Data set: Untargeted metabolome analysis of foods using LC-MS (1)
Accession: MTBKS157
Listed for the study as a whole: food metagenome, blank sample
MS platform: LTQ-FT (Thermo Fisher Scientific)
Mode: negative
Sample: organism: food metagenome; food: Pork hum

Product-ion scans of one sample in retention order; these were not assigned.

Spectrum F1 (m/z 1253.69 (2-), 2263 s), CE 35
|mass|Intensity %|
|:-:|:-:|
|643.41|12|
|771.50|50|
|772.48|34|
|1121.74|24|
|1150.96|17|
|1226.64|24|
|1227.62|33|
|1228.59|12|
|1233.39|39|
|1236.58|12|
|1237.37|29|
|1620.83|12|
|1621.83|23|
|1622.81|12|
|1717.83|37|
|1718.84|100|
|1719.90|42|
|1864.91|17|

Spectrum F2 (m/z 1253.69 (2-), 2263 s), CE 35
|mass|Intensity %|
|:-:|:-:|
|643.43|13|
|771.49|61|
|772.43|26|
|789.51|11|
|1121.43|19|
|1150.38|27|
|1171.31|12|
|1226.63|45|
|1227.68|29|
|1232.98|46|
|1233.75|16|
|1236.57|28|
|1620.90|32|
|1621.95|17|
|1717.88|100|
|1718.98|67|
|1719.93|23|
|1940.42|12|

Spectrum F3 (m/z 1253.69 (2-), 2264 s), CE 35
|mass|Intensity %|
|:-:|:-:|
|643.45|18|
|771.48|55|
|789.50|12|
|1121.13|16|
|1150.27|19|
|1171.28|7|
|1209.53|7|
|1224.41|6|
|1226.60|39|
|1232.67|32|
|1236.35|24|
|1620.84|27|
|1621.94|6|
|1717.85|100|
|1718.82|11|
|1846.00|7|
|1863.87|21|
|1985.60|14|

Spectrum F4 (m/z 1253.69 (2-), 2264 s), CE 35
|mass|Intensity %|
|:-:|:-:|
|643.41|14|
|771.57|66|
|772.52|40|
|1121.78|29|
|1150.61|19|
|1151.32|15|
|1226.68|30|
|1227.62|37|
|1233.33|68|
|1236.82|36|
|1237.86|14|
|1621.82|29|
|1623.06|11|
|1718.05|47|
|1718.90|100|
|1719.90|50|
|1720.90|12|
|1865.01|13|

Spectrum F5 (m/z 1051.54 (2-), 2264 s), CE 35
|mass|Intensity %|
|:-:|:-:|
|929.69|3|
|938.67|45|
|947.51|100|
|956.55|4|
|985.12|3|
|1007.36|2|
|1029.17|3|
|1033.56|70|

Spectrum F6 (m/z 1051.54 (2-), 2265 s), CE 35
|mass|Intensity %|
|:-:|:-:|
|929.89|4|
|938.74|39|
|947.72|100|
|1033.42|33|
|1034.10|28|

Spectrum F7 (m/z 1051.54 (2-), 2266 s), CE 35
|mass|Intensity %|
|:-:|:-:|
|929.88|4|
|938.76|40|
|947.69|100|
|1033.46|32|
|1034.10|26|

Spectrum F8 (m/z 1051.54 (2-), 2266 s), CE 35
|mass|Intensity %|
|:-:|:-:|
|817.05|2|
|908.05|3|
|929.87|3|
|938.63|37|
|947.55|100|
|956.43|3|
|1029.20|4|
|1033.51|56|
|1034.42|2|
|1968.99|5|

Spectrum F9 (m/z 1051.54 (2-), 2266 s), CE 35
|mass|Intensity %|
|:-:|:-:|
|921.50|2|
|930.09|3|
|938.96|40|
|939.65|11|
|947.52|30|
|948.17|100|
|1033.85|60|
|1034.64|22|

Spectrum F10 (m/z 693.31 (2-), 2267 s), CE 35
|mass|Intensity %|
|:-:|:-:|
|620.52|6|
|653.67|5|
|662.70|2|
|666.97|2|
|675.62|100|
|676.50|15|
|684.51|21|

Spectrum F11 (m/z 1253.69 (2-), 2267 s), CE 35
|mass|Intensity %|
|:-:|:-:|
|771.49|50|
|772.49|54|
|773.58|20|
|1121.98|34|
|1151.12|32|
|1226.66|14|
|1227.66|41|
|1228.72|25|
|1233.84|68|
|1237.10|32|
|1237.90|20|
|1622.02|23|
|1622.93|23|
|1623.97|14|
|1717.80|21|
|1718.86|80|
|1719.83|100|
|1720.86|33|

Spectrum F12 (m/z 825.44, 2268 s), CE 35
|mass|Intensity %|
|:-:|:-:|
|340.35|3|
|351.09|2|
|369.24|2|
|450.25|3|
|468.33|51|
|486.32|3|
|579.33|31|
|597.36|100|
|615.42|31|
|679.63|2|
|726.48|8|
|727.43|3|
|751.93|3|
|760.70|2|
|789.50|3|
|802.55|2|
|807.44|83|

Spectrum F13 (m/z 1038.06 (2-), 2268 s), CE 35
|mass|Intensity %|
|:-:|:-:|
|468.30|45|
|867.64|53|
|921.32|37|
|923.48|70|
|924.53|35|
|950.79|21|
|969.76|38|
|972.63|14|
|1006.81|13|
|1020.32|35|
|1021.15|37|
|1134.63|56|
|1135.67|19|
|1492.76|43|
|1493.83|20|
|1589.74|100|
|1590.83|87|
|1591.91|13|

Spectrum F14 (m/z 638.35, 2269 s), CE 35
|mass|Intensity %|
|:-:|:-:|
|297.30|3|
|316.32|4|
|338.26|11|
|339.32|2|
|397.38|2|
|414.41|2|
|444.42|5|
|594.54|2|
|608.47|100|
|609.44|3|
|620.40|21|

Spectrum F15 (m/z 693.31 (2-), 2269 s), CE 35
|mass|Intensity %|
|:-:|:-:|
|620.29|3|
|621.10|3|
|653.60|4|
|662.62|3|
|666.73|2|
|675.63|100|
|676.42|18|
|684.44|23|

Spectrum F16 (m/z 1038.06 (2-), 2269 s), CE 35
|mass|Intensity %|
|:-:|:-:|
|468.39|29|
|867.52|30|
|868.22|10|
|915.97|9|
|921.05|11|
|921.71|8|
|923.55|46|
|924.54|11|
|969.61|26|
|1020.54|26|
|1021.29|8|
|1134.56|34|
|1135.66|10|
|1492.77|32|
|1493.83|15|
|1589.78|100|
|1590.73|37|
|1990.84|11|

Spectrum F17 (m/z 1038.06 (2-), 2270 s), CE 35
|mass|Intensity %|
|:-:|:-:|
|468.32|31|
|867.74|38|
|916.30|16|
|921.28|28|
|923.59|65|
|924.65|19|
|969.79|26|
|973.50|8|
|1007.58|10|
|1020.38|29|
|1021.20|26|
|1134.62|42|
|1135.58|19|
|1492.79|33|
|1493.81|14|
|1589.76|100|
|1590.77|66|
|1591.90|11|

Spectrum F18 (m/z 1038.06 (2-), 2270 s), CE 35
|mass|Intensity %|
|:-:|:-:|
|340.23|8|
|468.27|40|
|799.19|8|
|867.51|28|
|916.16|16|
|921.13|21|
|923.56|43|
|924.52|9|
|969.54|17|
|1007.20|10|
|1020.89|21|
|1134.57|32|
|1135.53|9|
|1492.78|30|
|1493.78|10|
|1589.75|100|
|1590.85|35|
|1995.81|32|

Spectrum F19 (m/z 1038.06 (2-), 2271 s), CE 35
|mass|Intensity %|
|:-:|:-:|
|468.32|38|
|469.27|15|
|867.87|48|
|916.60|18|
|921.35|23|
|923.54|46|
|924.57|36|
|969.95|22|
|970.58|17|
|1020.79|55|
|1021.70|21|
|1134.60|29|
|1135.66|39|
|1492.68|28|
|1493.88|43|
|1589.71|63|
|1590.78|100|
|1591.73|47|

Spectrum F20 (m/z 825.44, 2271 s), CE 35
|mass|Intensity %|
|:-:|:-:|
|369.31|4|
|450.43|4|
|451.36|2|
|468.29|48|
|469.34|2|
|486.44|3|
|579.34|32|
|597.36|100|
|615.37|39|
|726.49|3|
|781.53|3|
|789.49|5|
|807.41|75|

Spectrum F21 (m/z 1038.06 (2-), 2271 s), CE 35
|mass|Intensity %|
|:-:|:-:|
|468.33|33|
|868.37|47|
|916.68|16|
|921.74|38|
|923.56|35|
|924.56|44|
|925.50|20|
|970.33|34|
|1021.37|59|
|1134.65|22|
|1135.65|37|
|1136.62|21|
|1493.90|31|
|1494.87|19|
|1590.00|36|
|1590.84|100|
|1591.81|81|
|1592.78|25|

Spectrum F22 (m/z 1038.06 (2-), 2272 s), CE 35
|mass|Intensity %|
|:-:|:-:|
|468.32|36|
|867.76|26|
|921.07|26|
|921.71|12|
|923.53|58|
|924.53|21|
|969.76|25|
|972.63|12|
|1020.40|23|
|1021.26|26|
|1134.51|34|
|1135.79|16|
|1492.75|40|
|1493.78|19|
|1589.78|100|
|1590.79|67|
|1591.75|18|
|1982.61|67|

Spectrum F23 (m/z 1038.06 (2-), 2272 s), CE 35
|mass|Intensity %|
|:-:|:-:|
|468.29|25|
|867.72|30|
|912.56|7|
|916.15|11|
|921.23|23|
|923.51|42|
|924.57|9|
|941.55|7|
|969.62|16|
|972.71|13|
|1020.49|23|
|1021.26|12|
|1134.60|31|
|1135.60|10|
|1492.72|30|
|1589.79|100|
|1590.85|35|
|1939.91|14|

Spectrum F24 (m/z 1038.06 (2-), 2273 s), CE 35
|mass|Intensity %|
|:-:|:-:|
|468.32|49|
|867.82|57|
|916.32|18|
|921.41|35|
|922.23|12|
|923.49|76|
|924.64|30|
|969.75|27|
|1020.78|70|
|1021.65|19|
|1134.60|40|
|1135.63|36|
|1492.76|29|
|1493.81|32|
|1589.74|100|
|1590.73|87|
|1591.80|44|
|1978.60|17|

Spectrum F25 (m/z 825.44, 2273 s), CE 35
|mass|Intensity %|
|:-:|:-:|
|369.29|4|
|450.32|3|
|451.31|3|
|468.32|50|
|469.39|3|
|486.33|5|
|579.31|37|
|597.37|100|
|615.44|30|
|679.31|3|
|781.50|2|
|789.37|6|
|807.42|83|

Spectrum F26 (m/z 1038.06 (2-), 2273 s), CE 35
|mass|Intensity %|
|:-:|:-:|
|468.32|36|
|469.32|15|
|868.24|57|
|921.81|33|
|923.55|27|
|924.52|34|
|925.61|18|
|970.45|30|
|973.26|15|
|1021.33|53|
|1134.61|22|
|1135.55|31|
|1493.87|26|
|1494.77|18|
|1589.92|28|
|1590.80|100|
|1591.86|79|
|1592.83|23|

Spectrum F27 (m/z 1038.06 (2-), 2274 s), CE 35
|mass|Intensity %|
|:-:|:-:|
|468.26|37|
|469.33|13|
|868.01|39|
|921.48|19|
|923.55|53|
|924.55|34|
|969.97|24|
|1020.89|35|
|1021.51|22|
|1022.22|11|
|1134.62|33|
|1135.61|29|
|1492.66|19|
|1493.71|34|
|1494.80|13|
|1589.74|52|
|1590.83|100|
|1591.78|40|

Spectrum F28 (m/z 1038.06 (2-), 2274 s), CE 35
|mass|Intensity %|
|:-:|:-:|
|468.35|25|
|469.33|18|
|867.93|31|
|868.72|21|
|921.71|40|
|923.57|39|
|924.53|43|
|970.11|19|
|1020.97|28|
|1021.83|36|
|1134.66|24|
|1135.65|34|
|1493.84|30|
|1494.83|20|
|1589.95|32|
|1590.85|100|
|1591.84|47|
|1592.87|21|

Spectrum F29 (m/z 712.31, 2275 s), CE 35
|mass|Intensity %|
|:-:|:-:|
|222.11|2|
|240.14|7|
|337.27|5|
|339.42|2|
|468.42|4|
|484.23|2|
|547.29|4|
|565.36|57|
|566.37|3|
|583.43|100|
|668.46|2|
|677.35|7|
|694.39|68|
|695.31|47|

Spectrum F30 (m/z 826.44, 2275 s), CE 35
|mass|Intensity %|
|:-:|:-:|
|340.24|4|
|351.26|3|
|369.23|5|
|450.38|4|
|451.33|2|
|468.33|41|
|469.31|11|
|486.26|5|
|579.34|27|
|580.44|8|
|597.37|100|
|598.46|32|
|615.39|43|
|616.50|14|
|679.36|2|
|789.48|4|
|807.53|66|
|808.51|32|

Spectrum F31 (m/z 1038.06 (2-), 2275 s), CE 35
|mass|Intensity %|
|:-:|:-:|
|468.29|34|
|469.34|28|
|868.71|49|
|917.64|24|
|922.77|27|
|924.85|31|
|951.90|23|
|971.02|32|
|974.07|23|
|1021.78|54|
|1022.69|26|
|1135.59|24|
|1136.66|27|
|1494.70|32|
|1495.80|26|
|1591.03|42|
|1591.97|100|
|1592.90|82|

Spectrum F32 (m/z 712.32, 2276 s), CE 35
|mass|Intensity %|
|:-:|:-:|
|222.23|2|
|240.22|7|
|337.12|5|
|339.26|3|
|468.37|2|
|547.30|3|
|565.36|51|
|566.43|3|
|583.43|100|
|677.27|7|
|694.36|75|
|695.34|36|
|702.54|3|

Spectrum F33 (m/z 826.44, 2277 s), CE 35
|mass|Intensity %|
|:-:|:-:|
|369.34|5|
|450.39|6|
|468.31|55|
|469.41|14|
|486.39|3|
|579.41|29|
|580.41|8|
|597.39|100|
|598.48|34|
|615.38|40|
|616.36|10|
|679.51|3|
|789.47|3|
|790.45|3|
|807.49|60|
|808.47|34|

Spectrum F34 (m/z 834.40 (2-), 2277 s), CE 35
|mass|Intensity %|
|:-:|:-:|
|328.32|5|
|596.47|3|
|597.46|3|
|612.41|12|
|637.22|3|
|645.93|7|
|652.34|16|
|661.01|100|
|700.38|6|
|709.51|23|
|770.07|5|
|815.57|5|
|816.49|11|
|1193.71|3|
|1305.64|8|
|1322.59|41|
|1323.63|3|
|1419.62|5|

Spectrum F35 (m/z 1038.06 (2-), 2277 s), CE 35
|mass|Intensity %|
|:-:|:-:|
|468.33|29|
|469.36|27|
|868.38|46|
|921.94|22|
|922.76|22|
|923.60|30|
|924.56|45|
|925.55|29|
|970.65|23|
|1021.80|61|
|1135.66|28|
|1136.62|24|
|1493.96|21|
|1494.85|30|
|1495.85|22|
|1590.91|56|
|1591.81|100|
|1592.84|76|

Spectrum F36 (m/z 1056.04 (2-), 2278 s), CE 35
|mass|Intensity %|
|:-:|:-:|
|698.55|16|
|884.49|27|
|885.30|17|
|924.44|7|
|933.21|24|
|934.00|7|
|974.50|7|
|980.96|10|
|1003.67|7|
|1018.83|23|
|1025.60|49|
|1031.97|8|
|1037.59|18|
|1038.55|12|
|1040.63|100|
|1769.86|27|
|1770.85|9|
|1998.26|49|

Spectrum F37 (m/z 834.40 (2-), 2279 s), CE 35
|mass|Intensity %|
|:-:|:-:|
|328.14|5|
|612.43|9|
|625.48|7|
|637.38|2|
|645.87|10|
|652.35|21|
|660.94|100|
|700.41|6|
|709.33|19|
|769.97|5|
|815.38|3|
|816.50|8|
|819.44|3|
|1193.71|3|
|1305.65|7|
|1322.61|39|
|1323.69|8|
|1419.62|7|

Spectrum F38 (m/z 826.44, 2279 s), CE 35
|mass|Intensity %|
|:-:|:-:|
|351.25|2|
|369.24|3|
|450.34|3|
|451.33|2|
|468.34|43|
|469.28|14|
|486.29|4|
|579.37|27|
|580.50|11|
|597.37|100|
|598.48|27|
|615.40|38|
|616.33|9|
|789.41|4|
|790.43|3|
|807.50|58|
|808.50|27|

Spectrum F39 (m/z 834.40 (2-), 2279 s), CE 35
|mass|Intensity %|
|:-:|:-:|
|328.16|3|
|596.49|4|
|597.73|4|
|612.42|10|
|613.06|6|
|646.00|6|
|652.48|24|
|661.14|100|
|700.45|5|
|709.39|18|
|710.08|9|
|718.51|4|
|769.95|7|
|816.39|6|
|1305.70|4|
|1322.60|35|
|1323.66|18|
|1420.74|4|

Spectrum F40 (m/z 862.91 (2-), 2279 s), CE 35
|mass|Intensity %|
|:-:|:-:|
|288.28|8|
|385.19|12|
|612.45|13|
|645.89|17|
|652.21|22|
|661.01|100|
|700.36|9|
|709.43|27|
|798.45|18|
|838.97|6|
|844.36|8|
|845.15|19|
|847.15|7|
|848.07|7|
|1305.65|12|
|1322.60|80|
|1323.70|20|
|1419.69|35|

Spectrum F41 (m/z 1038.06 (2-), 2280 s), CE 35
|mass|Intensity %|
|:-:|:-:|
|468.34|26|
|469.38|32|
|868.58|27|
|922.11|40|
|924.49|46|
|925.75|34|
|971.45|26|
|1017.54|26|
|1021.98|100|
|1025.83|29|
|1136.02|33|
|1136.76|62|
|1495.01|27|
|1574.92|24|
|1591.03|93|
|1591.77|100|
|1592.81|92|
|1978.34|42|

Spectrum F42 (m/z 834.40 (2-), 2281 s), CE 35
|mass|Intensity %|
|:-:|:-:|
|328.28|4|
|596.52|4|
|597.43|4|
|612.40|12|
|625.56|2|
|637.33|2|
|646.04|5|
|652.32|17|
|661.00|100|
|700.51|5|
|709.56|20|
|769.97|5|
|816.45|9|
|1193.79|3|
|1305.82|4|
|1322.61|39|
|1323.68|6|
|1419.72|5|

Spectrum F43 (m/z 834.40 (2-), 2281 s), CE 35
|mass|Intensity %|
|:-:|:-:|
|596.57|6|
|612.48|11|
|625.68|5|
|637.85|4|
|645.89|9|
|646.60|4|
|652.52|31|
|661.11|100|
|662.00|6|
|700.53|8|
|709.53|34|
|769.95|6|
|816.51|8|
|1305.57|5|
|1322.55|38|
|1323.59|22|
|1419.63|5|
|1420.79|4|

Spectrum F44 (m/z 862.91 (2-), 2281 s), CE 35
|mass|Intensity %|
|:-:|:-:|
|288.09|9|
|385.28|16|
|612.46|18|
|645.85|12|
|651.93|6|
|652.57|21|
|660.94|94|
|700.42|7|
|709.34|19|
|798.37|18|
|838.79|12|
|844.78|40|
|845.59|12|
|848.01|23|
|1305.54|24|
|1322.63|100|
|1323.71|13|
|1419.62|31|

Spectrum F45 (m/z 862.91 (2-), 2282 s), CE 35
|mass|Intensity %|
|:-:|:-:|
|288.16|8|
|385.29|13|
|612.50|13|
|646.23|11|
|652.57|30|
|661.18|100|
|709.62|27|
|798.44|13|
|799.07|8|
|844.76|8|
|845.51|14|
|848.12|15|
|1305.62|12|
|1306.58|5|
|1322.62|70|
|1323.69|37|
|1419.71|20|
|1420.68|13|

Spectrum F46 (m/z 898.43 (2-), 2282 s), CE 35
|mass|Intensity %|
|:-:|:-:|
|329.29|17|
|359.20|18|
|456.38|28|
|645.89|15|
|652.39|23|
|660.97|53|
|709.36|15|
|834.18|29|
|874.40|10|
|876.07|15|
|879.57|10|
|880.41|40|
|883.51|27|
|1305.67|22|
|1322.62|100|
|1323.66|20|
|1419.61|60|
|1420.65|17|

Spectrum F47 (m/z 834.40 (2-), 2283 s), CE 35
|mass|Intensity %|
|:-:|:-:|
|327.97|5|
|597.25|3|
|612.59|12|
|625.57|4|
|645.87|6|
|646.55|4|
|652.29|17|
|653.03|5|
|661.11|100|
|700.20|4|
|700.90|4|
|709.55|31|
|770.20|11|
|816.38|5|
|1305.53|7|
|1322.56|37|
|1323.66|21|
|1419.54|5|

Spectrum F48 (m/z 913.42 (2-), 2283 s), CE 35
|mass|Intensity %|
|:-:|:-:|
|438.35|27|
|693.99|60|
|791.53|14|
|810.15|18|
|825.31|21|
|834.14|47|
|847.35|25|
|856.16|82|
|876.80|14|
|882.81|76|
|889.65|58|
|891.45|87|
|892.11|45|
|895.81|100|
|896.52|34|
|898.46|60|
|1035.59|18|
|1388.60|47|

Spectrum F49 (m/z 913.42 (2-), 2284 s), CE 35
|mass|Intensity %|
|:-:|:-:|
|438.22|21|
|672.14|23|
|694.13|49|
|825.22|12|
|834.14|36|
|847.21|23|
|856.26|79|
|869.65|13|
|882.72|45|
|883.50|21|
|889.43|22|
|890.19|41|
|891.69|100|
|895.78|64|
|896.55|56|
|898.71|41|
|1388.51|29|
|1389.60|15|

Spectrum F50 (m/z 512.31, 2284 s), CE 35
|mass|Intensity %|
|:-:|:-:|
|468.33|100|

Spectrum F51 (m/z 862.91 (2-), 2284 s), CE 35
|mass|Intensity %|
|:-:|:-:|
|385.30|10|
|612.41|11|
|645.91|13|
|651.67|12|
|652.39|17|
|661.01|100|
|709.37|12|
|798.46|20|
|833.28|8|
|838.93|11|
|844.78|43|
|845.50|9|
|847.87|14|
|853.09|8|
|1305.66|14|
|1322.58|76|
|1323.66|9|
|1419.57|28|

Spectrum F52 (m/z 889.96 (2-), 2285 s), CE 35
|mass|Intensity %|
|:-:|:-:|
|640.09|8|
|689.63|14|
|738.89|3|
|745.15|4|
|754.13|25|
|763.18|12|
|767.34|3|
|775.92|18|
|776.58|14|
|784.91|8|
|785.53|7|
|808.38|2|
|853.37|4|
|859.27|12|
|868.27|100|
|874.98|2|
|1423.61|3|

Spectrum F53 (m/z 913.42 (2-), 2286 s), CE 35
|mass|Intensity %|
|:-:|:-:|
|672.19|16|
|693.89|21|
|694.52|20|
|748.60|15|
|834.30|48|
|847.34|15|
|855.89|32|
|856.59|36|
|867.62|15|
|874.26|15|
|882.86|51|
|889.71|61|
|890.50|16|
|891.70|100|
|895.80|47|
|896.51|45|
|898.81|36|
|1388.66|20|

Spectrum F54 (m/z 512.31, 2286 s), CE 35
|mass|Intensity %|
|:-:|:-:|
|468.37|100|

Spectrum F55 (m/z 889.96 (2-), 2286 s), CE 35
|mass|Intensity %|
|:-:|:-:|
|570.50|3|
|640.05|11|
|689.44|14|
|690.09|8|
|738.81|3|
|754.06|31|
|763.08|16|
|766.97|3|
|775.96|28|
|776.57|8|
|785.10|15|
|808.58|2|
|852.93|2|
|859.08|16|
|868.14|100|
|872.52|4|
|875.17|3|
|1423.59|5|

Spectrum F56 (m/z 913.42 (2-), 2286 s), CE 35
|mass|Intensity %|
|:-:|:-:|
|438.22|18|
|671.95|11|
|694.05|32|
|748.46|12|
|825.17|15|
|834.09|33|
|840.72|9|
|847.70|15|
|856.12|41|
|882.74|47|
|889.65|51|
|891.62|100|
|895.81|59|
|896.74|10|
|898.46|28|
|899.13|10|
|1388.63|26|
|1389.63|9|

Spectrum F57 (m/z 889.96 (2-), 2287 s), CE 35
|mass|Intensity %|
|:-:|:-:|
|519.36|4|
|583.71|3|
|640.05|10|
|689.54|25|
|745.01|3|
|754.10|38|
|763.20|18|
|767.38|6|
|776.02|35|
|785.16|17|
|853.05|3|
|859.22|17|
|868.01|100|
|868.64|26|
|872.22|3|
|874.95|3|
|1379.71|3|
|1423.67|5|

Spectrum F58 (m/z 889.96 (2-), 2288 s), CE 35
|mass|Intensity %|
|:-:|:-:|
|519.45|2|
|640.04|13|
|689.66|25|
|739.16|3|
|745.24|6|
|753.93|18|
|754.62|16|
|763.19|14|
|766.90|3|
|776.18|36|
|785.25|21|
|853.29|4|
|859.28|11|
|868.23|100|
|869.13|7|
|872.54|2|
|874.82|3|
|1423.56|3|

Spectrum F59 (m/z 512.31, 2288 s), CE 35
|mass|Intensity %|
|:-:|:-:|
|468.32|100|

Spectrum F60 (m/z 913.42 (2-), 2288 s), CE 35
|mass|Intensity %|
|:-:|:-:|
|672.06|18|
|693.96|42|
|825.19|15|
|834.07|39|
|846.71|15|
|847.41|14|
|856.15|64|
|869.45|14|
|874.43|15|
|876.47|14|
|880.91|14|
|882.75|71|
|889.66|58|
|891.60|100|
|895.80|81|
|896.41|23|
|898.50|27|
|1388.54|30|

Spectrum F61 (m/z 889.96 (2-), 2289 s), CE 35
|mass|Intensity %|
|:-:|:-:|
|640.12|10|
|689.70|19|
|690.48|3|
|745.22|4|
|753.94|19|
|754.65|21|
|763.15|13|
|767.29|4|
|776.24|40|
|776.98|7|
|785.16|19|
|786.05|4|
|859.30|13|
|860.13|3|
|868.28|100|
|869.07|18|
|875.41|4|
|1423.61|4|

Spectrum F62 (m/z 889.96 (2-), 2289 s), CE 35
|mass|Intensity %|
|:-:|:-:|
|519.33|2|
|639.87|8|
|689.48|15|
|690.15|4|
|745.08|3|
|753.96|30|
|754.62|5|
|763.15|15|
|767.22|5|
|776.08|32|
|785.09|18|
|808.54|4|
|853.22|5|
|859.17|12|
|868.13|100|
|875.17|3|
|1379.65|2|
|1423.60|4|

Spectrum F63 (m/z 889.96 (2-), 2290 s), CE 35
|mass|Intensity %|
|:-:|:-:|
|640.16|22|
|689.67|32|
|711.39|4|
|745.25|6|
|754.18|65|
|763.26|35|
|767.22|5|
|776.16|64|
|777.15|6|
|784.94|19|
|785.68|15|
|808.53|5|
|859.25|24|
|867.99|94|
|868.62|100|
|875.11|5|
|1379.79|4|
|1423.72|7|

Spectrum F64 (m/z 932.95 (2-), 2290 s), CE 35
|mass|Intensity %|
|:-:|:-:|
|378.09|4|
|719.84|5|
|728.33|6|
|743.85|13|
|744.47|5|
|752.91|5|
|812.92|4|
|833.45|7|
|861.08|4|
|894.25|9|
|900.15|24|
|902.83|6|
|906.18|13|
|909.21|86|
|915.25|100|
|918.15|81|
|923.99|9|
|1488.69|4|

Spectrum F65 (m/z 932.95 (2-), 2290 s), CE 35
|mass|Intensity %|
|:-:|:-:|
|743.81|10|
|744.53|9|
|752.87|4|
|818.56|5|
|851.92|4|
|887.22|4|
|894.44|5|
|899.92|6|
|900.68|14|
|906.23|8|
|909.29|69|
|910.14|8|
|915.30|100|
|916.11|9|
|918.26|70|
|919.09|4|
|923.99|14|
|924.71|4|

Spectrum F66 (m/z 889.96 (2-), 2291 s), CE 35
|mass|Intensity %|
|:-:|:-:|
|639.91|6|
|640.56|8|
|689.64|18|
|690.52|4|
|745.19|4|
|754.22|36|
|755.06|4|
|763.31|15|
|763.93|3|
|767.32|3|
|776.16|40|
|776.99|6|
|785.29|21|
|786.12|3|
|859.18|12|
|860.06|4|
|868.29|100|
|869.09|21|

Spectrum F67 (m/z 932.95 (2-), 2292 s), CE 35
|mass|Intensity %|
|:-:|:-:|
|735.00|5|
|743.95|7|
|744.58|5|
|753.03|6|
|818.66|7|
|824.53|4|
|894.01|4|
|900.17|21|
|903.06|6|
|906.18|10|
|909.17|90|
|910.16|5|
|915.14|100|
|916.06|7|
|917.98|70|
|918.65|21|
|923.91|13|
|1451.75|4|

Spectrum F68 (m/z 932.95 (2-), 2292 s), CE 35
|mass|Intensity %|
|:-:|:-:|
|743.85|7|
|753.21|5|
|818.75|6|
|827.59|4|
|887.22|6|
|894.29|10|
|895.28|3|
|900.33|24|
|903.43|4|
|906.53|6|
|909.22|75|
|910.13|12|
|915.27|100|
|916.13|19|
|918.24|78|
|919.15|3|
|924.12|20|
|1382.77|3|

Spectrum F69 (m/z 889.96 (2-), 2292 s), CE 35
|mass|Intensity %|
|:-:|:-:|
|640.27|13|
|681.06|3|
|689.51|11|
|690.13|12|
|754.27|35|
|755.11|4|
|762.89|7|
|763.66|11|
|767.70|3|
|776.31|40|
|777.04|7|
|785.29|19|
|859.31|11|
|860.11|5|
|868.34|100|
|869.19|28|
|875.38|4|
|1424.72|3|

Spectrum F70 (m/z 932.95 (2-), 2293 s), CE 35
|mass|Intensity %|
|:-:|:-:|
|729.08|6|
|744.13|9|
|752.84|5|
|818.75|4|
|828.29|4|
|887.00|3|
|894.50|5|
|900.36|21|
|901.12|8|
|903.21|6|
|906.26|5|
|909.38|81|
|910.15|12|
|915.32|100|
|916.15|36|
|918.02|50|
|918.69|55|
|924.18|41|

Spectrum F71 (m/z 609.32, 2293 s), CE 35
|mass|Intensity %|
|:-:|:-:|
|212.19|4|
|224.08|4|
|242.18|5|
|299.25|7|
|323.27|3|
|341.31|6|
|383.39|6|
|436.48|3|
|437.37|9|
|450.35|28|
|480.45|100|
|494.35|46|
|565.40|9|
|586.64|2|
|590.81|6|
|591.45|31|
|592.41|2|
|599.83|2|

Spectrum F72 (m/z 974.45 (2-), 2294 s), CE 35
|mass|Intensity %|
|:-:|:-:|
|824.75|12|
|864.40|9|
|868.42|18|
|873.32|17|
|941.62|19|
|944.77|41|
|947.45|76|
|948.44|33|
|950.36|69|
|951.02|81|
|953.69|30|
|956.80|100|
|957.59|16|
|959.40|27|
|960.10|26|
|965.53|16|
|983.49|16|
|984.54|9|

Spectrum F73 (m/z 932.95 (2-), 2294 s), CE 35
|mass|Intensity %|
|:-:|:-:|
|728.88|4|
|743.96|12|
|753.09|6|
|827.49|4|
|833.46|4|
|894.19|7|
|899.89|14|
|900.52|9|
|902.21|4|
|905.88|4|
|906.56|5|
|909.18|83|
|910.20|5|
|915.18|100|
|916.06|5|
|918.03|48|
|918.64|27|
|923.97|13|

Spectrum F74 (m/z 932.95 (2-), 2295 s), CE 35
|mass|Intensity %|
|:-:|:-:|
|735.36|5|
|744.23|17|
|753.04|7|
|818.63|5|
|827.43|5|
|861.37|5|
|894.14|7|
|900.36|24|
|903.31|9|
|906.23|8|
|908.93|35|
|909.64|65|
|915.27|100|
|916.11|20|
|918.23|97|
|919.01|14|
|924.14|21|
|1167.66|4|
